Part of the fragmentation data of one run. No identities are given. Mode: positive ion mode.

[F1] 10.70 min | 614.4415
79.065=14
81.032=12
87.045=48
99.081=39
101.096=11
108.086=94
115.075=53
117.091=100
133.086=8
135.102=8
137.107=60
157.122=51
159.139=10
166.127=36
173.115=14
174.071=8
175.132=66
186.123=12
195.148=8
224.169=9
233.173=35
234.180=11
255.159=14
291.222=10
309.224=7
313.196=13
331.207=12
389.251=40
390.252=12
429.280=8
447.291=50
448.297=11
503.316=8
505.334=42
563.376=24
564.376=10

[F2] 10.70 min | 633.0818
99.081=12
117.091=12
155.079=18
174.072=44
175.069=14
203.092=34
204.089=17
209.032=22
232.113=47
233.113=17
247.047=29
249.060=31
251.056=16
261.133=22
289.095=17
305.090=21
307.105=24
309.097=12
365.146=28
367.142=11
389.246=18
423.188=22
447.291=22
481.235=20
505.333=33
539.269=23
563.378=31
564.385=11
597.311=20
621.420=27
622.427=11
629.097=19
629.429=100
629.764=95
630.098=52
630.434=17

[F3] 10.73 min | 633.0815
117.091=13
155.078=15
174.073=46
175.069=15
183.077=11
191.021=10
203.092=26
204.090=18
209.030=22
211.025=10
232.114=35
233.110=12
247.046=19
249.063=34
251.058=13
261.136=20
262.130=12
289.092=10
290.155=13
305.089=17
307.105=21
365.144=18
389.250=12
423.189=20
447.292=18
481.227=12
505.336=21
539.274=17
563.376=25
597.315=14
621.421=29
629.097=13
629.429=100
629.765=96
630.095=42
630.434=20

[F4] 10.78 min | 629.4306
99.081=5
117.091=10
174.072=9
175.073=5
175.132=5
186.125=4
203.093=8
204.090=6
232.112=9
233.112=6
247.047=5
249.063=9
307.102=6
313.199=5
331.209=6
365.144=5
371.239=5
380.244=7
380.745=5
389.251=17
409.266=9
438.291=8
438.789=5
447.292=16
448.295=6
467.309=7
467.810=7
481.230=4
496.332=4
505.334=15
525.349=5
563.377=14
564.379=6
621.420=17
622.421=7
629.430=100

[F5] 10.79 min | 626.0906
99.080=3
117.091=11
155.080=6
157.104=4
174.072=7
175.131=6
186.122=5
203.092=6
232.113=4
233.109=4
233.172=4
249.060=3
261.136=4
313.200=5
351.228=6
380.246=7
389.251=11
390.254=3
409.268=8
409.767=6
438.290=9
447.293=18
467.307=5
467.811=5
496.329=5
505.333=12
506.338=4
525.352=4
541.011=9
563.377=10
564.383=3
621.419=11
622.026=10
622.424=4
623.033=100
624.036=20

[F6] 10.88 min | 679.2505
337.037=2
337.103=51
338.108=10
365.136=100
366.140=24

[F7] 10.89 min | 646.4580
115.075=23
117.091=75
155.077=29
157.104=32
157.123=27
174.072=47
175.069=20
175.132=25
186.123=27
193.773=22
203.092=42
232.112=39
233.175=36
261.135=20
313.200=37
337.104=98
371.243=25
380.248=29
380.750=27
389.249=77
409.267=50
409.766=20
438.288=55
438.792=28
447.293=100
448.299=21
467.311=59
496.332=41
503.318=20
505.336=76
506.338=25
563.375=65
564.384=20
619.405=27
621.418=58
622.420=29

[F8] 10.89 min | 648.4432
87.044=3
99.080=3
115.075=4
117.091=8
157.119=4
174.072=4
175.132=5
186.123=3
203.093=4
232.115=7
233.112=3
233.173=4
249.062=5
313.195=4
331.207=4
337.104=37
338.110=6
351.225=3
380.244=6
389.251=9
409.266=7
409.769=5
423.190=4
429.282=3
438.289=11
445.270=3
447.292=10
467.309=9
481.229=3
496.328=5
503.321=5
505.334=10
563.378=11
621.420=9
622.419=5
648.444=100

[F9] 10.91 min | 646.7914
87.044=21
115.076=29
117.091=69
157.123=23
174.072=52
175.133=46
186.125=29
203.092=46
232.115=42
233.174=23
249.062=20
261.135=23
313.197=29
331.209=24
337.103=100
351.223=20
371.243=29
380.247=36
389.249=65
400.261=22
409.266=45
409.767=27
438.289=65
438.791=25
445.275=24
447.292=96
448.298=22
467.312=49
467.809=37
496.332=31
505.334=81
525.353=29
563.376=73
564.378=26
621.419=70
622.416=34

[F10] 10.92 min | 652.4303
155.078=8
157.123=5
174.070=20
175.070=9
203.092=15
204.092=11
209.032=12
232.115=16
233.112=6
247.047=7
249.062=12
251.057=6
261.136=7
262.133=6
307.103=11
309.096=6
337.105=100
338.108=22
365.146=13
367.142=6
389.243=6
423.195=9
447.291=11
481.232=11
505.333=8
539.276=8
563.381=13
564.383=6
597.314=7
621.420=18
622.416=6
648.445=7
648.777=67
649.111=60
649.450=34
649.785=11

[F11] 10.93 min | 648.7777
117.091=9
157.120=5
174.071=6
175.071=5
175.133=8
186.122=5
203.092=6
232.113=6
249.062=6
307.107=4
313.202=7
331.206=5
337.104=32
338.110=6
351.225=5
371.242=8
380.247=12
380.750=5
389.250=14
409.266=10
409.771=6
438.286=7
438.791=5
447.292=16
448.297=5
467.308=8
467.807=6
496.331=8
496.831=5
505.336=15
525.349=6
563.378=13
564.376=5
621.420=15
622.417=6
648.777=100

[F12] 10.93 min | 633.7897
79.066=15
81.029=9
87.044=32
99.082=24
108.086=100
115.075=43
117.091=66
118.097=8
137.104=18
157.102=9
157.123=43
159.141=8
166.127=15
174.072=10
175.133=62
186.126=16
195.149=21
215.143=8
233.174=37
234.180=9
313.196=8
329.194=9
331.211=11
371.237=12
387.235=12
389.249=31
429.280=18
447.294=40
448.300=11
487.326=11
505.337=29
506.342=11
561.368=8
563.380=33
621.422=20
622.422=10

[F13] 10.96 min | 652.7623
99.080=8
117.090=7
155.080=11
174.071=25
175.071=15
183.076=7
203.092=25
204.089=9
209.029=14
232.115=26
233.109=10
247.047=15
249.061=25
251.058=12
261.134=16
262.131=7
305.087=12
307.100=17
309.097=9
337.104=100
338.108=17
365.147=16
367.144=12
389.247=10
423.188=15
447.290=13
481.228=10
505.335=12
539.275=12
563.377=12
597.314=12
621.419=20
622.430=7
649.116=59
649.444=34
649.783=10

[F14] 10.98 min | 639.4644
87.044=24
99.081=29
108.087=31
115.076=25
117.091=77
157.107=27
157.122=36
175.132=83
186.124=39
233.175=32
313.196=31
331.210=28
342.217=25
351.225=25
371.239=24
380.247=72
380.751=27
389.250=91
390.254=20
409.267=76
409.769=29
438.287=79
438.790=28
447.292=100
448.299=25
467.312=65
467.812=32
496.334=45
496.834=38
505.332=84
506.340=31
525.352=35
554.375=21
563.377=53
621.417=61
622.422=24

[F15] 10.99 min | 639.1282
87.045=15
99.081=19
115.076=25
117.091=64
157.104=29
175.132=45
186.124=27
233.175=40
255.152=14
313.198=28
331.208=28
351.223=30
371.240=21
380.245=57
380.750=15
389.252=81
409.267=57
409.768=25
438.290=65
438.787=20
447.292=100
448.296=24
467.308=48
467.809=23
487.327=15
496.331=34
496.831=21
503.326=18
505.334=56
506.335=29
525.352=34
554.369=29
563.379=57
564.378=19
583.393=18
621.419=68

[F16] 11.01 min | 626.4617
87.045=5
99.081=3
108.087=4
115.075=6
117.090=11
118.094=2
137.106=2
157.124=4
175.133=4
233.173=3
367.276=2
393.966=2
477.996=2
478.998=3
540.004=4
541.006=11
542.013=4
622.032=3
622.962=5
623.031=100
624.032=21

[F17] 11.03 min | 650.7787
99.081=2
117.091=2
155.079=2
174.072=6
175.133=2
203.092=4
204.089=3
207.015=2
209.032=2
232.115=5
233.112=2
247.047=3
249.062=5
261.134=3
289.094=2
290.154=2
307.102=3
309.099=2
337.105=19
338.106=4
365.146=3
389.250=2
423.188=3
447.293=4
481.229=4
483.226=2
505.336=3
539.273=3
563.377=5
597.313=3
621.417=5
622.428=2
648.110=82
648.444=100
648.779=59
649.113=24

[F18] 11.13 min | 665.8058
99.079=26
115.075=38
117.089=54
174.073=28
175.132=55
186.124=39
215.142=35
232.113=34
233.169=31
244.167=30
313.198=34
351.223=40
371.241=34
380.244=74
380.749=28
389.250=96
409.268=85
429.280=25
438.288=62
438.797=36
445.281=35
447.296=98
448.298=31
467.304=61
496.333=31
496.830=33
503.319=37
505.333=86
506.338=31
525.352=53
554.372=26
563.378=70
619.408=34
621.418=100
622.427=40
663.462=59

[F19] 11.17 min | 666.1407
87.044=34
99.081=29
115.076=33
117.091=90
157.104=37
157.121=37
174.071=28
175.134=59
186.124=49
203.093=37
215.143=30
232.116=47
233.176=60
313.199=35
331.211=39
351.227=42
371.240=27
380.246=53
389.248=89
390.256=32
409.268=64
409.773=39
438.290=92
445.278=27
447.294=98
448.293=36
467.310=78
467.811=43
496.328=61
505.334=100
506.340=36
525.355=53
554.372=30
563.378=79
621.417=94
622.423=38

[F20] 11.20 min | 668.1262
87.044=5
99.080=5
117.091=11
157.119=5
175.132=6
186.123=8
204.092=4
215.145=5
232.114=6
233.174=4
261.133=4
313.197=7
331.209=5
351.224=7
380.246=9
380.748=5
389.250=14
409.268=14
409.766=6
438.288=17
438.790=10
447.293=18
448.299=4
467.309=14
467.809=5
496.331=11
496.829=5
505.336=16
506.336=5
525.352=9
554.370=5
563.375=13
564.381=5
621.417=16
622.428=5
668.126=100

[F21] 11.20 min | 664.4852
99.081=35
115.076=25
117.090=69
157.104=29
157.120=33
175.133=60
186.124=38
215.145=19
232.114=22
233.176=25
313.198=36
331.210=27
351.225=21
371.241=20
380.245=44
380.748=27
389.249=79
409.266=60
409.765=23
438.287=53
438.790=31
447.292=100
448.295=25
467.311=65
467.810=37
496.331=46
496.831=22
505.335=80
506.339=29
525.349=30
525.848=21
554.371=20
563.377=69
564.378=28
621.418=77
622.421=25

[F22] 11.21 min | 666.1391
87.045=21
99.081=21
115.076=29
117.091=87
157.105=25
175.133=39
186.124=24
232.113=28
233.174=36
313.196=31
331.210=29
342.220=20
351.224=28
371.240=35
380.247=47
389.253=77
390.254=20
409.266=58
409.769=30
438.288=61
438.791=24
447.293=100
448.297=29
467.309=44
467.812=30
496.329=49
496.833=26
505.334=82
506.338=24
525.353=32
525.851=25
554.371=26
563.375=79
564.382=19
621.420=89
622.422=26

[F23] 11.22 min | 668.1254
99.081=4
117.091=13
157.103=5
157.121=4
175.132=7
186.125=5
203.093=4
232.114=4
233.174=5
249.060=4
313.198=6
331.210=4
351.223=5
371.240=5
380.246=12
380.747=4
389.252=13
409.270=13
409.769=7
438.287=13
438.788=6
447.292=15
467.308=12
467.809=5
496.330=8
496.836=5
505.336=14
506.335=5
525.351=7
525.851=4
554.374=5
563.373=13
564.380=5
621.420=15
622.425=5
668.126=100

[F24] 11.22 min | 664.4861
99.081=20
115.075=22
117.091=61
157.101=26
157.122=29
175.133=45
186.124=29
215.146=23
232.115=19
233.174=41
313.198=23
331.208=22
351.227=31
371.240=21
380.246=53
380.749=20
389.251=78
409.268=75
409.768=29
438.288=70
438.790=31
447.292=100
448.295=19
467.309=59
467.809=28
496.332=49
496.830=30
505.334=88
506.337=24
525.353=35
525.856=22
554.373=22
563.378=75
564.375=21
621.419=80
622.424=28

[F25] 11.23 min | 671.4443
99.080=3
117.091=4
157.123=3
174.072=12
175.069=4
203.093=11
209.031=5
232.113=7
233.112=4
247.047=4
249.062=7
251.056=3
261.135=9
262.130=3
305.088=3
307.106=7
309.100=3
365.146=6
389.252=3
423.191=5
447.291=4
481.229=7
505.332=5
506.345=3
539.272=6
563.377=8
597.317=5
621.416=6
655.350=5
667.448=6
667.790=76
668.125=100
668.460=63
668.792=21
669.127=4
669.462=5

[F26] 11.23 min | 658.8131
99.081=24
108.086=31
115.075=28
117.090=66
157.104=33
157.121=32
175.133=64
186.124=35
233.174=38
273.190=14
313.198=22
331.209=24
351.222=35
371.242=25
380.247=50
380.748=25
389.250=61
409.268=58
409.773=26
438.290=62
438.788=29
447.292=100
448.294=23
467.310=60
467.811=26
468.309=17
496.331=43
496.831=33
505.335=61
525.350=29
525.855=26
554.380=15
563.375=52
583.396=17
621.423=32
622.414=16

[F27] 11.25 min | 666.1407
99.081=22
115.075=24
117.091=73
157.104=37
157.122=35
174.071=26
175.133=53
186.124=54
232.114=24
233.175=37
313.200=36
331.211=22
351.225=31
371.242=27
380.246=47
380.749=20
389.251=85
409.267=72
409.769=22
429.282=20
438.290=66
438.789=45
447.292=100
448.294=25
467.309=64
467.813=26
496.328=35
496.832=29
505.336=90
525.351=32
525.853=22
554.371=23
563.378=70
564.379=25
621.418=90
622.421=26

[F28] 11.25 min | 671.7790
117.091=4
155.077=6
174.073=19
175.069=8
203.092=13
204.093=7
207.014=4
209.031=12
211.028=4
232.113=15
233.110=6
247.052=9
249.060=14
261.136=11
307.102=7
309.099=6
365.144=11
389.252=6
423.187=8
425.188=5
447.294=10
481.235=10
483.222=5
505.336=8
539.270=11
541.269=5
563.376=9
597.313=10
599.310=4
621.420=11
655.353=7
667.790=17
668.125=100
668.462=92
668.792=43
669.133=13

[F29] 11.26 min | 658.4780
87.044=16
115.075=27
117.092=72
157.106=25
157.120=27
175.132=68
186.124=35
215.145=17
233.175=45
313.199=20
331.211=22
342.223=16
351.226=33
351.731=19
371.243=21
380.246=58
389.250=75
409.268=67
409.768=36
429.279=20
438.287=69
438.791=40
447.292=100
448.297=20
467.309=50
467.809=19
496.329=53
496.835=21
505.337=77
506.337=23
525.352=34
525.852=18
554.876=20
563.377=51
621.423=41
622.418=23

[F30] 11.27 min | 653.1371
79.066=3
81.031=6
87.044=20
99.082=10
101.061=3
108.086=32
115.076=18
117.091=36
137.107=15
157.122=17
166.129=11
175.132=18
186.127=8
195.148=4
197.112=3
215.166=4
233.177=16
255.153=3
273.168=4
291.215=3
313.199=5
331.208=6
337.105=100
338.107=14
339.115=5
371.239=6
389.248=9
390.242=3
429.280=3
447.294=13
448.306=3
505.337=10
506.339=4
563.379=14
621.426=12
622.422=6

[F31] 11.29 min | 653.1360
59.051=3
79.067=5
81.029=3
87.044=17
99.082=11
101.099=5
108.086=44
115.076=12
117.091=39
117.962=4
137.107=12
157.122=17
159.130=3
166.128=6
173.116=4
175.132=17
186.127=6
195.148=4
233.174=19
244.159=3
291.220=5
331.208=5
337.104=100
338.108=21
371.240=4
389.252=11
390.256=3
429.281=3
447.293=16
448.288=4
505.336=13
506.336=5
563.377=11
564.383=5
621.423=8
622.422=3

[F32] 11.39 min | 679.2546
87.046=2
101.095=4
108.088=3
115.076=6
117.090=6
157.123=4
175.132=5
185.117=3
233.173=5
255.158=3
313.202=3
337.106=50
338.107=9
365.136=100
366.141=20
380.243=4
387.233=4
389.251=3
409.270=3
409.770=3
437.287=2
445.281=2
447.293=4
466.296=2
467.314=4
503.322=6
505.334=7
553.354=3
563.382=6
564.386=2
619.404=2
621.421=9
622.422=3
676.788=12
677.126=10
677.456=5

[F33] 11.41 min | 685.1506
99.080=47
115.075=65
117.090=75
157.104=30
157.122=42
174.071=27
175.132=47
186.124=32
215.142=34
232.113=36
233.174=57
261.134=32
351.226=34
380.248=67
387.233=29
389.250=50
409.261=27
409.764=26
438.289=69
438.787=53
445.279=52
447.294=96
467.306=81
467.808=31
496.338=40
503.321=29
505.331=79
525.352=55
525.851=26
553.368=28
563.379=57
564.372=30
583.389=30
621.417=100
679.456=73
680.458=41

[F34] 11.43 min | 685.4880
108.085=17
115.076=21
117.090=56
157.104=32
175.132=50
186.124=34
233.175=28
261.133=22
313.201=27
322.206=17
331.209=20
351.222=21
371.238=16
380.246=32
389.254=61
409.268=55
409.770=18
438.287=40
438.789=34
447.292=100
467.310=72
467.816=23
496.328=57
496.832=16
505.335=76
506.345=18
525.354=33
525.853=19
554.372=22
561.363=21
563.376=72
583.399=23
621.420=57
641.435=16
679.460=82
680.467=24

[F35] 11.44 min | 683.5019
87.046=28
99.081=34
115.076=36
117.091=97
157.105=57
157.122=51
175.133=70
186.121=38
233.174=41
331.210=42
337.104=51
351.728=26
365.135=49
366.138=80
367.143=29
371.237=31
380.245=50
380.751=39
389.252=84
409.266=89
409.769=43
429.281=35
438.287=83
438.791=56
447.293=94
467.315=76
467.809=45
496.335=52
496.831=44
505.333=73
525.352=43
563.376=82
564.378=35
621.419=100
679.462=83
680.467=48

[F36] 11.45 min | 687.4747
99.081=5
117.091=10
157.105=5
157.121=6
174.071=5
175.133=9
186.121=8
233.173=6
261.134=4
313.198=7
331.209=5
351.223=6
371.240=6
380.244=13
380.745=6
389.252=17
409.267=19
409.769=6
438.291=17
438.791=4
447.292=19
467.311=19
467.809=8
496.332=11
496.831=7
505.332=14
506.340=5
525.352=5
525.855=5
563.375=13
564.381=6
621.422=14
622.421=7
679.459=15
680.466=8
687.473=100

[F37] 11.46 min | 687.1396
99.082=3
115.076=4
117.091=7
157.121=4
175.133=7
186.123=7
203.092=4
233.175=4
313.201=4
331.212=3
351.223=3
371.239=5
380.245=9
389.250=10
409.269=7
409.769=4
438.289=10
438.791=3
447.295=13
448.298=4
467.307=10
467.807=5
496.331=7
496.832=4
503.320=3
505.335=9
525.351=5
525.849=3
554.366=5
563.375=10
564.380=3
621.417=7
622.423=4
679.460=9
680.466=4
687.140=100

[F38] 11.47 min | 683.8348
87.044=30
115.075=25
117.091=71
157.105=29
157.121=32
175.133=59
186.125=35
233.176=35
313.199=30
331.210=28
351.225=23
365.138=36
366.137=29
371.244=33
380.246=47
389.250=88
390.254=31
409.268=71
409.770=36
438.290=75
438.787=27
447.295=100
448.295=24
467.310=57
467.813=33
496.328=47
496.831=45
505.334=92
506.334=27
525.354=32
554.368=25
563.376=68
621.420=73
622.422=27
679.459=92
680.461=39

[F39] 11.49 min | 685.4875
99.080=34
115.076=23
117.091=71
157.105=31
157.122=37
175.134=56
186.124=40
233.174=34
313.198=32
331.208=26
351.225=40
371.241=24
380.244=47
389.250=58
409.268=85
409.768=40
429.283=24
438.288=69
438.790=33
447.292=97
448.293=22
467.309=64
467.813=29
496.332=55
496.833=33
505.335=81
506.338=32
525.351=42
554.374=35
563.376=93
564.377=26
583.393=23
621.421=100
622.420=25
679.461=79
680.467=34

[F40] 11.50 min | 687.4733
117.091=9
157.102=5
174.072=4
175.132=6
186.124=8
233.174=4
244.165=4
313.197=6
331.208=4
351.223=8
351.728=4
371.241=7
380.248=10
389.251=13
409.267=16
409.771=6
429.280=4
438.288=16
438.789=8
447.293=18
448.296=4
467.311=12
467.810=6
496.332=8
496.835=4
505.334=17
525.352=10
554.371=7
554.880=4
563.376=11
583.394=5
621.417=14
622.425=4
679.462=16
680.464=6
687.472=100

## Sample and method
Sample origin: Homo sapiens
Instrument: maXis
Study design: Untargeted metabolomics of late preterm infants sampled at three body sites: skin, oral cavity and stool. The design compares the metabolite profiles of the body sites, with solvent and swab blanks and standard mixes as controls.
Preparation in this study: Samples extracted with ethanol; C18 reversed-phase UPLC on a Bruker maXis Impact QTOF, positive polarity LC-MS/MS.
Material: feces
Method: C18 RP-UPLC maXis Impact positive mode
Clinical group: healthy late preterm infant
Accession: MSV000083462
